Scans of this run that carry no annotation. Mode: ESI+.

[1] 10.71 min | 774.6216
117.0913 [10] 226.9538 [12] 247.8292 [21] 329.0092 [10] 337.0991 [9] 344.2236 [9] 436.2393 [9] 555.3984 [9] 646.5453 [9] 706.5369 [11] 706.6279 [100] 707.4750 [12] 707.6301 [73] 708.6316 [10] 724.7815 [9] 725.1628 [10] 730.6509 [9] 731.8311 [10] 770.5009 [14] 771.0241 [19] 771.5329 [12] 772.9672 [11]

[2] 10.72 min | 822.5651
117.0887 [11] 669.4175 [7] 680.4463 [8] 785.5104 [6] 797.8339 [5] 802.8891 [22] 803.2235 [11] 803.5458 [17] 803.8884 [7] 818.5222 [6] 818.5882 [6] 818.9138 [8] 819.1969 [8] 819.6029 [9] 819.6856 [11] 819.7967 [6] 819.8953 [51] 820.2350 [30] 820.3080 [8] 820.5685 [41] 820.9077 [34] 822.5623 [100]

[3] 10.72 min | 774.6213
158.9432 [9] 158.9654 [14] 247.8337 [13] 265.1614 [9] 302.2095 [13] 355.2815 [11] 525.3502 [12] 545.4343 [9] 576.3778 [14] 699.4559 [9] 703.0183 [15] 706.6372 [100] 707.6391 [61] 708.6420 [21] 730.0671 [9] 731.0503 [11] 767.0118 [9] 771.0170 [12] 771.5085 [13] 772.0406 [11] 772.5491 [10] 773.0223 [9]

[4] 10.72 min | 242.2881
83.0869 [3] 85.1022 [10] 87.9724 [2] 99.1164 [2] 107.9669 [6] 135.9899 [2] 151.9868 [2] 189.0706 [3] 203.2107 [2] 242.2845 [100]

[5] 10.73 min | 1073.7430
87.0438 [79] 117.0761 [19] 186.1264 [19] 200.1209 [21] 301.0338 [19] 341.1940 [20] 612.9641 [30] 779.9166 [29] 903.3230 [25] 1023.7065 [28] 1052.7323 [38] 1053.2559 [40] 1053.7131 [20] 1055.6985 [21] 1069.9988 [36] 1070.7458 [41] 1070.8083 [37] 1071.2789 [42] 1071.4537 [22] 1071.6479 [20] 1071.7627 [21] 1073.7411 [100]

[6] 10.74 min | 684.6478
157.1235 [22] 226.9525 [22] 264.2712 [36] 282.2746 [100] 300.2863 [18] 338.1152 [20] 343.2211 [19] 365.1393 [22] 366.1476 [31] 367.1444 [30] 368.1532 [22] 378.9855 [17] 552.0419 [17] 564.5620 [23] 666.6517 [18] 680.9300 [30] 680.9682 [48] 681.2128 [80] 681.4124 [20] 681.7302 [32] 682.3958 [23] 684.6547 [89]

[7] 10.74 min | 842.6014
188.1038 [15] 337.1136 [20] 396.9309 [19] 497.3284 [15] 540.4629 [15] 706.6402 [100] 707.6447 [35] 708.6295 [14] 814.9797 [13] 821.0684 [17] 821.9088 [13] 822.2178 [13] 822.9165 [13] 822.9671 [16] 833.5931 [14] 838.5660 [19] 839.5629 [14] 839.6534 [21] 840.2519 [14] 840.6789 [21] 840.8890 [37] 841.0834 [68]

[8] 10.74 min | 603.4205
90.9796 [47] 173.0868 [45] 200.8521 [50] 205.0611 [53] 237.0424 [45] 267.0658 [38] 278.6929 [58] 296.3252 [37] 296.9327 [37] 298.9485 [38] 311.1765 [63] 319.2092 [52] 326.8991 [42] 337.1024 [100] 351.7203 [53] 365.1285 [40] 394.9722 [42] 553.8812 [38] 560.4843 [42] 600.5532 [58] 601.1531 [50] 601.5361 [55]

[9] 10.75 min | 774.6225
117.0877 [5] 175.1312 [9] 186.1200 [3] 204.1343 [3] 359.1653 [4] 369.9459 [4] 516.7769 [4] 626.0604 [4] 706.6311 [100] 706.8047 [3] 707.5482 [7] 707.6404 [70] 707.8730 [3] 708.6526 [11] 709.6456 [4] 725.4934 [6] 728.6222 [7] 770.5035 [7] 770.6365 [3] 771.5203 [9] 772.0118 [4] 774.6329 [9]

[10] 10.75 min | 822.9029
87.0450 [29] 99.0794 [17] 258.1742 [16] 423.2686 [15] 496.3322 [15] 554.3609 [16] 621.4256 [17] 802.8809 [35] 806.8928 [19] 819.1334 [16] 819.5093 [20] 819.5688 [24] 819.6309 [16] 819.9029 [31] 820.2377 [62] 820.4699 [20] 820.5581 [49] 820.9038 [38] 821.0491 [48] 821.2025 [24] 821.2480 [20] 822.8993 [100]

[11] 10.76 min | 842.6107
101.0935 [12] 203.1306 [10] 530.3599 [11] 562.3658 [12] 563.4143 [12] 649.4131 [12] 671.9210 [10] 706.4620 [11] 706.6296 [100] 707.6355 [43] 707.6879 [18] 708.6296 [11] 757.4897 [10] 765.8541 [12] 792.5535 [10] 821.0604 [10] 821.8933 [32] 822.2227 [12] 839.5685 [10] 839.6999 [12] 840.8817 [20] 841.0817 [28]

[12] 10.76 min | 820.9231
81.0291 [48] 87.0466 [57] 101.0983 [52] 203.1273 [67] 313.1933 [49] 438.7920 [45] 447.2981 [42] 451.3101 [41] 554.0184 [41] 662.4667 [41] 768.4661 [44] 803.5590 [41] 803.8954 [46] 815.5706 [51] 816.5824 [60] 816.6418 [65] 817.2297 [46] 818.2449 [73] 818.5782 [100] 818.6571 [48] 818.9281 [46] 819.2603 [56]

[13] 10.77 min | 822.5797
87.0432 [48] 117.0927 [31] 157.1205 [16] 200.1244 [30] 365.1323 [18] 576.8989 [13] 680.4564 [15] 792.1311 [16] 797.8574 [17] 803.2191 [27] 803.5459 [17] 806.5504 [24] 818.5723 [19] 818.7451 [18] 818.9200 [17] 819.5302 [14] 819.9001 [89] 820.2354 [89] 820.5676 [100] 820.6638 [20] 820.9207 [35] 820.9769 [14]

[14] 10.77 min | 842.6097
87.0442 [37] 233.1807 [12] 337.0998 [23] 371.2384 [12] 706.6327 [100] 707.6378 [56] 708.6323 [9] 708.6982 [9] 724.3872 [9] 786.5162 [9] 807.5188 [10] 814.5236 [11] 821.8647 [12] 822.2474 [15] 822.5618 [22] 822.8986 [25] 823.2203 [10] 839.5463 [14] 839.6704 [17] 839.9393 [12] 840.8998 [26] 841.0763 [24]

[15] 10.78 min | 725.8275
87.0438 [11] 117.0896 [7] 200.1234 [4] 203.1236 [4] 229.1416 [5] 233.1751 [4] 247.8263 [3] 258.1666 [5] 295.8600 [4] 685.4344 [37] 686.4433 [13] 687.4340 [4] 704.4703 [5] 723.1628 [22] 723.3517 [3] 723.4954 [26] 723.6011 [3] 723.8403 [20] 723.9999 [7] 724.1867 [11] 724.2570 [5] 725.8335 [100]

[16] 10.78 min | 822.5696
81.0297 [6] 87.0455 [9] 129.0572 [5] 226.9555 [5] 423.2664 [7] 786.5375 [7] 797.8436 [5] 802.9012 [9] 803.2260 [12] 803.8915 [5] 819.3228 [6] 819.5638 [7] 819.6777 [10] 819.9023 [19] 820.0396 [9] 820.2351 [31] 820.2938 [6] 820.5723 [36] 820.8531 [9] 820.9075 [28] 821.0656 [18] 822.5682 [100]

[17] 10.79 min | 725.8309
81.0306 [10] 87.0446 [14] 117.0921 [5] 175.1364 [5] 200.1245 [7] 229.1424 [5] 233.1779 [6] 273.1833 [4] 309.2195 [3] 554.3707 [3] 685.4382 [32] 686.4396 [15] 722.4786 [3] 723.1569 [12] 723.3961 [3] 723.4943 [22] 723.8398 [19] 724.0006 [5] 724.1719 [15] 724.2449 [4] 725.8310 [100]

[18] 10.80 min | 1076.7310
291.0090 [4] 475.2848 [4] 495.2016 [3] 526.9966 [3] 561.3097 [3] 623.8897 [4] 911.6016 [4] 932.6562 [3] 969.6508 [3] 980.6707 [3] 1049.5936 [3] 1052.7134 [5] 1053.2428 [5] 1053.6927 [4] 1054.7209 [5] 1073.2350 [12] 1073.6277 [5] 1073.7528 [20] 1074.0579 [4] 1074.2516 [8] 1074.7819 [9] 1076.7347 [100]

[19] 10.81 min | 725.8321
81.0315 [10] 87.0401 [7] 99.0782 [3] 117.0919 [10] 157.1056 [3] 200.1252 [7] 244.1621 [5] 247.8285 [5] 302.2094 [3] 313.1945 [4] 534.3342 [4] 685.4357 [37] 686.4398 [22] 687.4407 [4] 706.4747 [4] 709.8085 [4] 718.1750 [4] 723.1666 [10] 723.4924 [13] 723.8474 [16] 724.1740 [10] 725.8297 [100]

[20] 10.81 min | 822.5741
99.0796 [8] 101.0969 [7] 117.0906 [11] 133.0869 [6] 175.1249 [6] 258.1560 [6] 370.2351 [6] 699.9856 [8] 780.0272 [5] 803.2247 [8] 817.5946 [6] 818.5771 [5] 819.0615 [8] 819.6003 [5] 819.8884 [15] 819.9421 [9] 820.2333 [18] 820.5767 [43] 820.7993 [7] 820.9136 [19] 821.0608 [13] 822.5662 [100]

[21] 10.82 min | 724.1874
87.0428 [31] 117.0926 [27] 175.1317 [22] 233.1834 [16] 257.1619 [14] 423.2623 [13] 429.2805 [14] 685.4352 [100] 686.4343 [29] 687.4323 [12] 718.1687 [11] 721.4919 [19] 721.5348 [19] 722.4686 [14] 724.1767 [52]

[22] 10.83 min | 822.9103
117.0918 [9] 157.1252 [7] 394.2396 [7] 453.2952 [7] 526.3585 [7] 615.5687 [6] 786.8726 [8] 802.9000 [12] 803.2287 [10] 818.9265 [8] 819.2844 [7] 819.5460 [8] 819.9044 [14] 820.2333 [12] 820.5564 [33] 820.6982 [7] 820.9234 [26] 821.0002 [7] 821.0441 [13] 821.0929 [8] 821.2491 [12] 822.9034 [100]

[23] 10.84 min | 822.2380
81.0308 [5] 87.0412 [7] 101.0697 [9] 198.1304 [6] 351.2322 [6] 554.3743 [5] 583.3998 [6] 584.3885 [5] 597.1964 [5] 621.3901 [5] 777.5808 [6] 796.5480 [6] 802.8860 [5] 803.2487 [6] 803.5868 [9] 818.5529 [8] 818.6163 [6] 819.5848 [10] 819.8967 [13] 820.2313 [19] 820.5677 [23] 822.2313 [100]

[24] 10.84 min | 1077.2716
81.0308 [5] 87.0425 [8] 299.2141 [5] 533.3203 [5] 563.3911 [6] 603.4042 [5] 762.5197 [5] 918.2922 [6] 959.1558 [5] 1005.3567 [5] 1041.3383 [5] 1052.7008 [7] 1053.7040 [6] 1072.8416 [7] 1073.1158 [6] 1073.2487 [14] 1073.7505 [15] 1074.2505 [17] 1074.7382 [6] 1074.7874 [15] 1075.5576 [14] 1075.7316 [100]

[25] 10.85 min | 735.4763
175.1299 [26] 333.9603 [27] 337.1057 [76] 373.9996 [31] 374.7716 [30] 375.2462 [35] 384.7453 [35] 421.2472 [29] 427.7944 [43] 631.4637 [27] 689.4385 [62] 690.4598 [62] 691.4344 [34] 694.9772 [29] 719.5006 [46] 720.5974 [28] 731.5366 [27] 732.5032 [51] 733.4399 [29] 733.4955 [100] 733.5479 [60] 733.5941 [51]

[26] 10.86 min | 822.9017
101.0949 [7] 157.1238 [7] 175.1189 [9] 200.1168 [6] 389.2704 [8] 496.3297 [7] 505.3441 [9] 615.5742 [7] 621.4119 [7] 685.4438 [6] 720.9639 [6] 795.5721 [10] 802.8837 [9] 819.6533 [7] 819.9010 [12] 820.2321 [25] 820.5633 [27] 820.9089 [34] 821.0436 [9] 821.1967 [7] 821.2559 [18] 822.9012 [100]

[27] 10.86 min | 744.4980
81.0687 [10] 88.0539 [10] 97.0641 [10] 132.9874 [13] 195.1282 [11] 279.8743 [12] 316.2059 [9] 366.1319 [11] 429.2942 [9] 486.6618 [9] 702.4767 [9] 719.4005 [8] 724.5212 [11] 725.4881 [33] 725.8601 [12] 728.0040 [12] 741.4838 [12] 742.2805 [8] 742.3799 [13] 742.4980 [18] 742.8411 [19] 744.4962 [100]

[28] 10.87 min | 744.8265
87.0433 [26] 117.0889 [26] 158.9660 [18] 175.1247 [19] 295.8548 [27] 349.1976 [28] 623.0422 [20] 675.6056 [19] 719.7886 [20] 725.4968 [78] 725.8307 [70] 726.1678 [21] 726.5333 [17] 733.6766 [16] 741.4832 [15] 741.9955 [18] 742.5079 [75] 742.7866 [15] 742.8524 [52] 743.0563 [15] 743.1894 [50] 744.8316 [100]

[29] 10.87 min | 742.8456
87.0423 [68] 132.9856 [42] 257.1610 [42] 287.1646 [53] 337.1068 [75] 365.7361 [49] 387.2482 [40] 396.2725 [53] 415.2282 [66] 470.3196 [53] 476.8296 [43] 495.8250 [53] 604.4078 [51] 662.1461 [64] 680.9695 [44] 725.1405 [100] 739.5677 [52] 739.8102 [56] 740.1776 [97] 740.5203 [91] 740.9568 [60] 741.1974 [61]

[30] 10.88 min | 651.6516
337.1045 [100] 338.1072 [25] 648.1039 [7] 648.4267 [15] 648.5719 [3] 649.4287 [5] 649.5336 [4]

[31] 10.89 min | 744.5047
81.0315 [7] 87.0414 [9] 133.0880 [14] 265.1268 [7] 351.2069 [7] 661.7157 [7] 684.4391 [10] 703.5024 [8] 705.6469 [8] 719.1415 [7] 723.9955 [10] 724.7735 [7] 725.1603 [8] 725.4908 [16] 725.8309 [15] 729.1686 [13] 735.5612 [8] 742.3129 [10] 742.5073 [24] 742.8483 [45] 743.0013 [14] 744.4962 [100]

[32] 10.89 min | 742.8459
80.9461 [28] 87.0430 [98] 185.1129 [28] 337.1017 [80] 356.2196 [31] 384.9165 [31] 424.2765 [30] 461.3275 [28] 552.8956 [33] 584.3949 [27] 630.7228 [28] 676.5621 [37] 739.0062 [40] 739.4545 [31] 740.5022 [49] 740.8383 [31] 742.8442 [100]

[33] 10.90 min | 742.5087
87.0454 [26] 200.1226 [26] 201.1242 [48] 255.1561 [21] 258.1581 [24] 267.1772 [38] 323.9000 [25] 337.0988 [28] 341.1934 [22] 349.2019 [33] 371.2487 [31] 384.4283 [24] 418.2911 [23] 573.3746 [28] 578.3642 [28] 615.5899 [34] 649.7908 [30] 676.6109 [36] 739.2203 [23] 739.4965 [74] 740.1777 [34] 742.5088 [100]

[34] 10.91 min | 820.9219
87.0449 [35] 159.1362 [30] 389.2485 [40] 409.2643 [31] 467.3176 [29] 496.3475 [29] 496.8445 [30] 505.3356 [43] 525.3498 [36] 583.8975 [25] 615.5803 [33] 616.5997 [27] 621.4131 [28] 649.4205 [27] 673.4908 [26] 816.5749 [36] 817.5337 [45] 817.5825 [29] 818.0768 [34] 818.2480 [54] 818.5901 [37] 820.9124 [100]

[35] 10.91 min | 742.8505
87.0440 [34] 157.1235 [10] 203.1305 [14] 234.1891 [9] 258.1589 [11] 270.9893 [10] 315.2018 [10] 333.2585 [12] 337.1008 [16] 429.2890 [12] 649.4128 [10] 706.4940 [13] 724.8122 [15] 725.5029 [9] 726.0703 [11] 739.4916 [12] 739.5932 [11] 739.6406 [10] 740.5289 [9] 740.6201 [11] 740.8666 [16] 742.8415 [100]

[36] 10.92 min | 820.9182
87.0428 [16] 175.1341 [20] 427.2755 [16] 447.2971 [25] 496.3298 [21] 612.4145 [24] 615.5917 [19] 670.9685 [16] 786.5327 [17] 795.5443 [24] 797.5410 [17] 802.5305 [16] 802.8707 [15] 817.0438 [16] 817.5381 [15] 817.5696 [18] 817.6651 [17] 818.5598 [38] 819.0641 [18] 819.3030 [20] 820.9156 [100]

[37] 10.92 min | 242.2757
85.1021 [100] 133.9748 [17] 174.9325 [16] 202.9843 [14]

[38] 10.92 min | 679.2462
90.9807 [4] 226.9529 [7] 337.1058 [59] 338.1115 [15] 365.1361 [100] 366.1378 [30] 631.4087 [4] 663.4592 [5] 677.4105 [36]

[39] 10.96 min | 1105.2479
87.0473 [7] 133.9820 [7] 200.9483 [8] 203.1348 [5] 331.1317 [5] 337.1097 [7] 341.1792 [7] 434.2603 [5] 582.8854 [6] 594.9348 [7] 687.3693 [5] 709.3691 [6] 767.0189 [7] 1041.9248 [5] 1059.2338 [7] 1073.4276 [5] 1082.7349 [7] 1100.3711 [5] 1102.2355 [11] 1102.7678 [29] 1103.2615 [23] 1105.2463 [100]

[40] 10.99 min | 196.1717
83.0852 [11] 85.0639 [9] 99.0825 [4] 153.1456 [4] 154.1589 [9] 155.1398 [4] 177.1158 [5] 196.1717 [100]

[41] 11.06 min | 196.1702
83.0844 [5] 85.0641 [8] 95.0851 [2] 99.0800 [12] 109.0989 [2] 113.9394 [2] 137.1342 [3] 154.1053 [3] 154.1611 [11] 155.1421 [23] 156.1422 [2] 164.8988 [1] 172.9152 [2] 172.9780 [1] 173.9759 [2] 178.1563 [2] 182.9069 [2] 190.9278 [4] 191.9204 [1] 192.8990 [1] 196.1715 [100]

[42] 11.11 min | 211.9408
118.9691 [8] 119.9759 [8] 125.9858 [23] 128.0683 [7] 143.9936 [8] 149.9353 [9] 162.0058 [17] 170.9150 [33] 180.9180 [20] 184.9104 [9] 186.9946 [8] 187.9232 [10] 187.9554 [10] 188.9267 [52] 190.9243 [29] 192.0603 [10] 193.9314 [36] 198.0111 [9] 205.9473 [9] 206.9334 [36] 208.9328 [18] 211.9428 [100]

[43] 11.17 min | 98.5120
77.9999 [3] 80.9743 [3] 87.0040 [100] 88.0048 [9] 88.9545 [8] 89.9641 [4] 90.9484 [13] 94.0014 [3] 96.0098 [80] 97.0095 [22]

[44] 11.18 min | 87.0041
77.9971 [5] 87.0048 [100]

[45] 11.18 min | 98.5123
75.8819 [7] 77.9995 [3] 86.0069 [7] 87.0046 [100] 90.9469 [9] 93.9564 [3] 96.0091 [66] 97.0092 [28]

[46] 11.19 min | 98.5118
77.9987 [5] 86.0079 [6] 87.0041 [87] 90.9474 [4] 95.0149 [5] 96.0093 [100] 97.0093 [11]

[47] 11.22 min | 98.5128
78.0013 [8] 86.0062 [9] 87.0049 [100] 88.0057 [3] 88.9543 [3] 90.9475 [8] 95.0120 [4] 96.0093 [81] 96.0355 [5] 96.0962 [4] 97.0098 [32]

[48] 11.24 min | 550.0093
95.0077 [11] 105.0340 [9] 115.9623 [15] 133.9681 [21] 151.9741 [8] 184.9561 [8] 185.9454 [14] 247.9295 [8] 384.7667 [9] 404.8150 [8] 470.9857 [12] 473.6600 [8] 481.0581 [10] 482.2256 [8] 496.4872 [12] 500.2391 [11] 504.2121 [9] 526.9913 [100] 527.4948 [57] 528.4942 [15] 528.9951 [11] 539.5066 [8]

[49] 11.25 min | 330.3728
105.0329 [8] 145.9580 [6] 149.0595 [100] 150.0622 [15] 152.9052 [6] 208.8812 [5] 211.9444 [6] 219.0422 [6] 226.8917 [7] 246.8564 [6] 247.9115 [8] 250.8764 [14] 264.8751 [7] 268.8927 [29] 282.8816 [27] 286.8944 [12] 288.8870 [6] 296.8655 [5] 297.8673 [6] 299.9455 [6] 305.8957 [7] 318.8968 [8]

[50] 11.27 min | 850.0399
95.0436 [5] 151.0105 [6] 163.0770 [5] 451.9456 [10] 471.9532 [5] 596.5234 [7] 606.5470 [5] 636.9879 [6] 656.0182 [7] 666.8242 [8] 677.7127 [6] 681.0932 [5] 690.6077 [6] 698.0126 [8] 725.9300 [7] 765.5555 [6] 766.8462 [6] 806.5482 [6] 808.0030 [100] 809.0049 [23] 841.4481 [5] 850.0440 [28]

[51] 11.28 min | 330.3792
105.0345 [13] 149.0596 [100] 188.9237 [11] 208.8796 [5] 227.8564 [5] 253.8598 [6] 265.9131 [7] 268.8865 [7] 274.8975 [5] 282.8792 [5] 284.8884 [5] 285.9005 [6] 291.9037 [5] 293.8818 [5] 295.8896 [6] 298.8701 [5] 300.1918 [5] 305.3516 [10] 307.8971 [6] 308.3800 [5] 318.8751 [6] 322.8063 [5]

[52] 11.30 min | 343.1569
105.0324 [15] 106.0361 [8] 163.0749 [100] 164.0780 [11] 294.9340 [3] 300.8739 [4] 305.3571 [3] 307.3753 [3] 307.8698 [6] 310.8450 [3] 318.8578 [4] 328.3635 [3] 329.8628 [3]

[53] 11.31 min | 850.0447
113.0590 [11] 173.9925 [9] 245.9297 [8] 246.9256 [16] 276.9736 [12] 322.9262 [9] 381.2287 [9] 431.9346 [13] 451.9671 [14] 582.6528 [9] 655.9689 [12] 675.9794 [17] 699.6010 [15] 714.8907 [9] 743.1088 [9] 763.5389 [9] 764.2751 [11] 771.1982 [10] 780.9437 [9] 790.9146 [15] 808.0034 [100] 809.0031 [28]

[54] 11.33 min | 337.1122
98.9836 [40] 106.0392 [8] 124.0716 [8] 136.9369 [9] 169.0734 [12] 188.9254 [9] 192.9229 [8] 232.8738 [29] 250.9042 [8] 265.8923 [16] 268.8954 [16] 278.8809 [12] 279.8800 [8] 294.8237 [12] 297.9008 [12] 302.8499 [9] 303.3546 [10] 312.8382 [29] 313.8578 [8] 314.8785 [18] 326.1029 [13] 330.8452 [100]

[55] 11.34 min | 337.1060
98.9851 [7] 131.9748 [2] 231.8437 [2] 242.8621 [3] 250.8801 [4] 252.8598 [2] 259.7681 [2] 268.8894 [3] 280.8680 [2] 285.8930 [2] 291.3445 [2] 292.8363 [2] 292.9198 [2] 297.8700 [2] 312.8374 [5] 314.8547 [2] 321.8653 [2] 326.8796 [2] 330.8500 [18] 331.8535 [3] 334.8468 [2] 337.1054 [100]

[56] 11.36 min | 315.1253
105.0329 [14] 149.0606 [100] 150.0649 [12]

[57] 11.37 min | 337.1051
98.9851 [4] 190.9553 [2] 247.8802 [2] 250.8801 [2] 268.8936 [4] 278.9138 [1] 282.8785 [3] 285.0718 [2] 295.3544 [1] 295.8669 [2] 299.3618 [1] 304.8921 [1] 309.8488 [1] 312.8361 [5] 313.8434 [1] 314.8375 [1] 314.8712 [1] 315.8056 [1] 330.8465 [19] 332.8502 [1] 332.8863 [1] 337.1044 [100]

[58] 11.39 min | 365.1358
99.0823 [6] 142.9498 [5] 195.0381 [5] 206.8742 [4] 250.8714 [4] 252.8653 [8] 283.0335 [5] 285.8940 [4] 293.8588 [4] 295.8878 [10] 299.3301 [8] 300.8797 [4] 316.8722 [4] 321.3783 [7] 323.8501 [6] 329.3328 [9] 338.3652 [5] 341.3640 [7] 341.8864 [4] 347.8465 [7] 363.0047 [5] 365.1328 [100]

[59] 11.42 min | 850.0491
182.9690 [8] 203.9601 [8] 236.9626 [12] 237.9844 [8] 239.2411 [11] 266.9256 [10] 545.9274 [9] 578.5848 [12] 629.1528 [9] 668.3616 [9] 675.9866 [22] 680.5131 [10] 700.9865 [10] 756.6498 [12] 783.5515 [8] 798.3218 [8] 807.9480 [31] 808.0007 [100] 809.0062 [28] 810.0018 [12] 810.5418 [9] 850.0497 [34]

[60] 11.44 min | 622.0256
105.0343 [16] 185.9530 [11] 200.0297 [7] 246.8819 [8] 248.9847 [8] 329.8495 [9] 393.9655 [11] 456.0001 [8] 475.9971 [13] 481.7365 [16] 493.8530 [8] 496.8159 [8] 532.9377 [8] 537.8772 [8] 539.6914 [9] 539.9924 [8] 540.0264 [11] 550.4572 [7] 578.7230 [10] 582.0332 [9] 602.7018 [8] 622.0313 [100]

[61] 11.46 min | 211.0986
87.0472 [11] 105.0323 [16] 106.0371 [9] 123.1157 [6] 125.0975 [6] 149.0594 [100] 150.0578 [12] 162.0108 [6] 169.9319 [6] 170.9162 [23] 175.9160 [11] 180.8913 [6] 181.9603 [8] 188.9072 [6] 188.9279 [28] 193.9272 [15] 197.9693 [10] 201.0860 [13] 202.0533 [12] 204.9673 [5] 207.0475 [9]

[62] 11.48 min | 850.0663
97.0959 [6] 150.0556 [5] 175.9844 [6] 227.0014 [7] 232.9212 [7] 245.9414 [9] 319.9327 [6] 339.9449 [5] 359.9488 [9] 388.9450 [6] 451.9456 [7] 561.9711 [5] 564.9476 [7] 655.9740 [7] 667.1434 [6] 675.9778 [14] 783.0048 [5] 805.5966 [6] 807.9002 [9] 808.0045 [100] 809.0039 [14] 809.9946 [6]

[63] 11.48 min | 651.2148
149.0586 [17] 210.9603 [7] 213.2577 [10] 296.8268 [12] 337.1040 [100] 338.0500 [9] 338.1078 [25] 372.8556 [6] 452.7751 [6] 453.1900 [8] 489.6880 [7] 490.9257 [9] 517.9437 [7] 520.7094 [6] 527.2838 [7] 538.7057 [9] 558.7114 [6] 567.6868 [10] 570.7399 [6] 586.1799 [8] 607.6412 [10] 629.1194 [6]

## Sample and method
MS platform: maXis
Study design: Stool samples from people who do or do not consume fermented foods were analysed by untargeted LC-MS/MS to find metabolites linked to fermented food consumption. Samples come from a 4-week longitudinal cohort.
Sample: run type: blank
Dataset: Danone fermentation study
MassIVE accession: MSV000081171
